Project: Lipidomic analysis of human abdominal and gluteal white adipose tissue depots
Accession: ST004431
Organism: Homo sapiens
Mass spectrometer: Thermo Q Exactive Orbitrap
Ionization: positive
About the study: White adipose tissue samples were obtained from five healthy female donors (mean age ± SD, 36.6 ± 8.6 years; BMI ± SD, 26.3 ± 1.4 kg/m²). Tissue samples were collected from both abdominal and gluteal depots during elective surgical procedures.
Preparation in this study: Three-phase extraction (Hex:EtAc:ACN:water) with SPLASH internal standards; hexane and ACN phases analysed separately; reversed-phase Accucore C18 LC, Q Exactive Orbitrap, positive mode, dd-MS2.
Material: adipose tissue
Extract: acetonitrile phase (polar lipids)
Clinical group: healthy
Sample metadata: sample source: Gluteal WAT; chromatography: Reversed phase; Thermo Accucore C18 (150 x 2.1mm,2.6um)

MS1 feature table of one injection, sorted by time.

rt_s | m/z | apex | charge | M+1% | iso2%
624 | 860.571 | 5.3e5 | 1 | 59 | -
624 | 911.570 | 4.9e5 | 1 | 40 | -
624 | 798.064 | 4.7e5 | - | - | -
624 | 882.559 | 3.0e5 | - | - | -
624 | 785.055 | 2.6e5 | - | - | -
624 | 531.487 | 2.6e5 | - | - | -
624 | 765.106 | 2.2e5 | - | - | -
624 | 376.306 | 1.4e5 | - | - | -
624 | 267.172 | 1.3e5 | - | - | -
624 | 474.380 | 1.1e5 | - | - | -
624 | 256.264 | 8.9e4 | - | - | -
627 | 862.555 | 3.8e5 | 1 | 52 | -
627 | 751.603 | 3.3e5 | - | - | -
627 | 753.706 | 3.0e5 | - | - | -
627 | 924.529 | 2.0e5 | - | - | -
627 | 968.722 | 1.8e5 | 1 | 59 | -
627 | 389.254 | 1.8e5 | - | - | -
627 | 519.439 | 1.5e5 | - | - | -
627 | 336.311 | 1.1e5 | - | - | -
629 | 822.599 | 4.2e5 | 1 | 36 | -
629 | 818.567 | 4.1e5 | 1 | 76 | -
629 | 802.558 | 3.2e5 | - | - | -
629 | 682.364 | 1.4e5 | - | - | -
629 | 526.361 | 1.3e5 | - | - | -
629 | 753.726 | 1.3e5 | - | - | -
629 | 766.688 | 1.3e5 | - | - | -
629 | 294.240 | 1.3e5 | - | - | -
629 | 626.536 | 1.2e5 | - | - | -
629 | 586.541 | 1.1e5 | - | - | -
629 | 343.131 | 1.0e5 | - | - | -
629 | 436.871 | 9.8e4 | - | - | -
629 | 425.135 | 8.7e4 | - | - | -
632 | 369.352 | 5.8e5 | - | - | -
632 | 518.457 | 5.7e5 | 1 | 39 | -
632 | 473.399 | 5.5e5 | 1 | 29 | -
632 | 335.125 | 3.5e5 | - | - | -
632 | 365.278 | 2.5e5 | - | - | -
632 | 358.201 | 2.3e5 | - | - | -
632 | 994.738 | 2.0e5 | 1 | 70 | -
632 | 566.890 | 1.9e5 | - | - | -
